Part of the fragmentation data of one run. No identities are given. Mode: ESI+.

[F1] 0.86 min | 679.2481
m/e	Relative intensity
105.041	5
267.103	5
271.053	5
321.928	5
337.102	60
338.103	15
359.259	5
365.134	100
366.140	31
367.151	10
369.899	5
381.273	5
534.015	6
595.446	5
617.181	5
637.055	5

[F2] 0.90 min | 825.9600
m/e	Relative intensity
105.982	8
155.985	7
179.000	6
244.893	6
246.925	7
248.916	10
258.962	9
259.945	6
263.902	10
265.899	17
272.922	6
274.896	8
281.903	6
282.975	7
284.898	7
292.934	7
317.893	6
320.916	7
337.895	13
338.108	7
339.893	14
358.882	12
381.910	6
434.923	7
447.850	6
449.917	7
454.947	6
467.917	13
526.297	6
561.946	7
579.630	7
581.930	10
604.939	7
654.959	7
677.973	8
825.963	100

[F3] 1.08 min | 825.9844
m/e	Relative intensity
243.898	28
246.921	36
250.896	31
263.895	67
282.978	34
319.936	47
321.936	36
335.897	59
339.895	22
344.001	36
345.945	28
358.890	38
376.764	36
449.915	24
469.920	36
470.897	41
483.964	38
490.917	34
510.908	33
526.917	34
541.909	38
543.954	38
545.949	26
552.995	34
559.926	53
565.950	38
581.929	59
583.946	34
667.910	34
693.956	100
695.938	28
703.623	36
711.959	45
824.343	38

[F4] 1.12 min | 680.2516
m/e	Relative intensity
170.026	4
234.075	4
238.980	4
313.097	3
326.985	3
337.101	45
338.109	5
365.133	100
366.140	17
419.806	3
454.077	4
514.595	4
597.291	3
597.645	4
633.613	4
637.317	4

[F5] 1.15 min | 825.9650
m/e	Relative intensity
111.971	7
152.999	11
193.964	8
208.096	8
245.891	15
247.009	7
247.885	7
250.890	9
250.934	12
263.899	16
268.920	7
270.941	9
297.940	9
324.083	9
326.981	9
339.884	8
343.028	8
357.903	8
359.901	13
383.929	8
441.987	8
449.901	8
451.885	8
469.919	16
470.906	9
478.086	8
496.168	8
523.964	9
553.701	8
561.932	14
581.936	16
658.076	8
693.944	29
806.821	8
822.038	8
825.966	100

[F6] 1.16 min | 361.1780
m/e	Relative intensity
105.032	45
106.038	4
116.051	4
118.069	7
149.022	5
157.079	4
163.074	100
163.103	4
164.078	31
165.077	5
166.072	4
225.075	5
242.144	4
294.231	6
303.075	4
305.060	4
321.112	9
322.871	4
325.064	4
327.010	5
359.245	5

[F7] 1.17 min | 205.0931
m/e	Relative intensity
115.054	7
116.056	4
117.059	8
117.092	4
118.065	18
119.067	5
125.979	4
127.057	4
128.049	5
128.954	5
130.064	11
132.081	6
133.972	5
141.056	4
141.087	5
142.062	9
143.072	13
144.084	9
145.928	8
146.059	38
146.083	4
147.061	5
151.109	4
159.092	11
159.943	4
160.081	5
160.990	4
163.109	4
163.938	9
181.951	7
188.069	100
189.072	17
190.076	5
197.008	4
203.052	5
205.092	5

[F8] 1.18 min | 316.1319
m/e	Relative intensity
105.032	44
106.034	6
133.017	6
133.035	6
149.058	100
150.063	6
151.067	6
165.044	5
177.090	53
178.094	16
195.137	6
205.007	6
207.068	6
223.131	6
224.011	6
237.081	7
255.064	6
265.089	5
314.164	6

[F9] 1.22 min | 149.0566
m/e	Relative intensity
105.032	39
109.039	8
111.002	8
116.051	7
131.084	13
132.002	5
134.023	8
145.056	9
149.058	100

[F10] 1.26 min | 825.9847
m/e	Relative intensity
159.089	45
183.101	52
185.944	48
195.101	43
219.947	52
228.916	50
238.949	48
249.955	43
263.901	68
265.906	48
266.881	75
271.891	57
335.905	64
337.096	43
340.929	43
355.901	45
359.893	45
381.856	57
432.914	43
437.967	43
449.920	100
468.902	61
469.928	66
530.602	43
538.236	50
559.940	52
561.937	32
579.927	43
582.920	45
583.911	48
583.952	45
608.038	59
677.983	43
693.955	75
822.029	32
822.086	43

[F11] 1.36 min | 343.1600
m/e	Relative intensity
99.078	4
105.033	42
106.035	8
123.046	5
129.052	5
138.984	4
163.073	100
164.076	14
165.016	4
179.002	5
183.097	9
205.118	5
220.989	4
257.001	5
278.902	4
327.075	4
331.197	4
339.982	5
341.259	4

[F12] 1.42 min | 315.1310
m/e	Relative intensity
104.941	6
105.032	21
106.033	7
107.035	6
118.983	6
123.044	6
128.060	6
137.060	7
149.027	6
149.059	100
150.063	23
151.065	6
156.979	7
171.984	7
177.088	27
178.096	13
199.129	6
202.864	7
203.104	7
204.052	8
205.010	6
273.089	6
290.295	6
295.185	7
306.132	6
313.097	6
313.162	19
313.315	7

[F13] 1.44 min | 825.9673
m/e	Relative intensity
155.985	5
183.917	5
191.965	6
243.938	5
245.886	9
250.909	5
254.923	6
261.900	7
263.901	12
264.892	5
270.941	5
279.019	6
284.894	5
295.201	6
321.964	6
337.900	15
337.951	5
349.986	6
355.910	14
362.197	5
375.916	5
379.885	5
424.922	5
427.237	5
449.916	8
457.979	5
471.913	7
472.908	5
532.922	5
543.962	5
545.950	6
561.904	5
581.934	23
651.610	5
693.936	6
825.966	100

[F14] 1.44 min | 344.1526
m/e	Relative intensity
105.033	48
106.035	9
125.941	5
163.074	100
164.077	14
165.078	5
176.107	4
183.094	5
185.108	4
249.054	3
267.175	3
325.011	3
325.298	3

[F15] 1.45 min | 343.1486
m/e	Relative intensity
105.032	54
106.037	11
141.083	6
163.074	100
164.076	23
165.078	6
171.098	6
183.094	13
239.229	6
246.138	6
266.052	6
301.133	6
327.072	5
341.200	8
341.233	6
341.267	5

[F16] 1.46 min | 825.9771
m/e	Relative intensity
147.954	7
182.966	6
189.934	6
231.936	6
245.883	6
245.936	7
251.895	7
256.966	7
261.914	6
263.898	17
264.898	6
265.015	8
265.898	16
304.964	8
329.005	6
333.939	6
335.903	13
336.873	7
344.934	8
357.908	7
365.139	6
376.907	6
398.474	8
401.879	7
451.916	6
452.960	7
469.924	12
539.930	6
561.928	7
581.931	6
610.035	6
677.967	7
693.965	15
694.955	6
701.320	6
825.967	100

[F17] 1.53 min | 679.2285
m/e	Relative intensity
106.031	5
151.048	6
216.084	5
262.107	5
312.169	5
323.225	7
337.104	47
338.105	13
365.133	100
366.138	22
367.142	3
380.936	5
509.054	6
638.030	6
659.541	6

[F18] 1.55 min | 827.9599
m/e	Relative intensity
167.938	7
185.990	7
229.927	7
236.952	9
245.942	6
246.925	13
247.885	7
247.933	8
248.916	7
249.001	7
267.894	7
272.941	7
284.895	7
285.035	7
299.924	9
319.884	8
321.116	8
337.907	12
339.886	7
342.248	9
383.431	8
411.937	7
419.982	8
437.393	10
449.897	8
467.929	9
469.915	7
487.924	7
490.908	7
565.969	7
581.933	9
615.064	7
694.985	7
695.944	10
825.964	100
827.965	39

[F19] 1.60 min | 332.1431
m/e	Relative intensity
105.033	17
106.035	3
137.057	3
149.059	100
150.062	17
151.063	4
173.067	4
178.030	4
183.214	4
189.010	4
199.006	3
256.078	4
271.115	3
289.023	4
295.201	4
296.199	4
313.195	4
313.308	3
330.178	4

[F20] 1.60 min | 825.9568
m/e	Relative intensity
346.076	4
426.809	4
452.000	4
581.915	3
598.535	3
640.925	4
693.924	3
701.573	4
714.162	4
822.014	4
823.014	3
825.967	100

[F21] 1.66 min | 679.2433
m/e	Relative intensity
164.980	4
244.986	4
245.163	5
264.886	6
305.972	4
313.203	4
329.156	5
335.084	4
337.102	40
338.110	7
339.030	5
365.132	100
365.186	4
366.136	14
367.124	3
381.106	4
393.217	3
419.098	4
453.070	5
502.981	4
519.305	4
623.346	4
624.801	4
637.317	4
669.808	5

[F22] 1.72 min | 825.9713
m/e	Relative intensity
137.064	7
149.058	8
193.953	7
236.959	8
237.038	7
245.890	11
247.887	8
247.932	6
254.921	10
259.961	8
261.901	7
263.901	16
288.010	7
299.923	6
321.928	7
335.904	8
335.932	7
337.100	6
337.898	12
339.898	6
352.958	9
355.907	8
358.901	9
359.896	6
380.369	8
399.916	8
411.921	6
469.911	10
471.911	10
583.934	9
622.090	8
657.663	7
683.003	7
793.134	7
822.010	8
825.967	100

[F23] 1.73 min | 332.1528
m/e	Relative intensity
105.032	20
106.037	3
113.129	3
137.055	3
138.982	3
149.059	100
150.061	13
151.071	3
155.107	3
171.103	3
189.039	3
199.185	3
203.896	3
211.112	3
217.076	4
219.137	3
252.094	3
283.178	3
297.010	3
303.972	3
314.206	3
315.236	3

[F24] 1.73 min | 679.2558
m/e	Relative intensity
149.058	6
269.898	6
273.033	7
302.213	6
321.123	8
330.174	6
337.104	58
338.106	4
365.134	100
366.138	30
367.139	15
367.208	4
395.132	7
406.171	7
438.150	6
475.962	6
533.023	6
651.534	8

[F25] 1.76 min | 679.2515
m/e	Relative intensity
148.157	6
149.058	6
179.007	6
197.014	5
229.993	5
243.057	6
299.008	5
307.051	5
337.103	50
337.784	5
338.108	4
365.133	100
366.141	18
367.127	6
394.042	5
404.989	5
414.111	5
460.122	5
472.914	5
512.329	5
637.156	5
652.168	5
652.554	5
659.510	5

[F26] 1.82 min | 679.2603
m/e	Relative intensity
149.061	5
177.010	5
323.049	4
329.001	4
334.847	4
337.104	60
338.104	9
339.103	5
343.153	5
348.202	4
350.800	5
365.135	100
366.138	24
367.145	8
416.874	5
418.081	5
485.066	5
561.206	4
587.082	4
602.598	6
613.457	5
639.642	5
639.954	5
677.501	5

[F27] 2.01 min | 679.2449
m/e	Relative intensity
137.032	6
187.060	6
240.060	6
243.060	5
246.070	5
251.129	6
253.061	5
257.049	7
280.135	5
311.161	7
321.131	6
335.168	5
337.102	49
338.108	16
343.157	6
354.081	6
365.134	100
366.137	28
367.151	6
367.216	5
381.269	7
388.042	6
405.206	7
407.892	5
434.090	7
483.553	5
535.532	5
576.165	6
612.315	6
652.569	5

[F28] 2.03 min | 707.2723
m/e	Relative intensity
95.057	8
123.050	9
163.076	12
164.080	8
223.084	6
239.100	8
243.098	7
289.033	6
289.065	10
291.080	13
337.111	6
355.208	6
362.212	7
364.915	6
365.135	100
366.137	32
367.139	6
381.262	8
392.993	7
401.092	6
404.970	6
421.112	5
517.771	6
519.138	7
548.977	7
550.170	6
661.048	6
704.338	5

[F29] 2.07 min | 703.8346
m/e	Relative intensity
163.074	14
231.095	7
243.100	7
249.064	7
251.126	6
285.069	6
312.046	8
316.122	5
334.142	6
337.092	6
343.151	14
344.152	6
348.054	6
360.195	7
365.134	100
366.147	9
393.296	6
403.136	5
421.156	8
428.195	6
458.013	9
489.974	6
504.212	6
519.111	6
530.996	6
531.198	6
575.311	6
577.148	6
610.590	6
622.780	6
681.596	6
688.115	6
701.620	6
702.237	4
703.834	13

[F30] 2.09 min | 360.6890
m/e	Relative intensity
88.937	4
95.045	3
105.033	26
110.976	4
129.034	4
138.090	4
145.059	4
149.023	5
155.107	5
163.074	100
164.077	8
167.068	7
168.978	4
171.103	5
181.050	4
191.073	4
207.056	4
213.105	4
215.042	4
215.094	5
223.078	4
225.096	4
238.010	4
239.029	4
276.947	5
280.138	5
303.046	4
319.059	5
319.678	4
331.212	7
341.244	4
343.079	4
343.153	19
353.128	4
356.934	4
358.242	4

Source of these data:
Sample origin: Homo sapiens
MS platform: maXis
Study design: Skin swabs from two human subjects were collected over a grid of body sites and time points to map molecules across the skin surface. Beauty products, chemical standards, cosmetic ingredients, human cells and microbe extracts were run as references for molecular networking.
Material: skin swab
Title: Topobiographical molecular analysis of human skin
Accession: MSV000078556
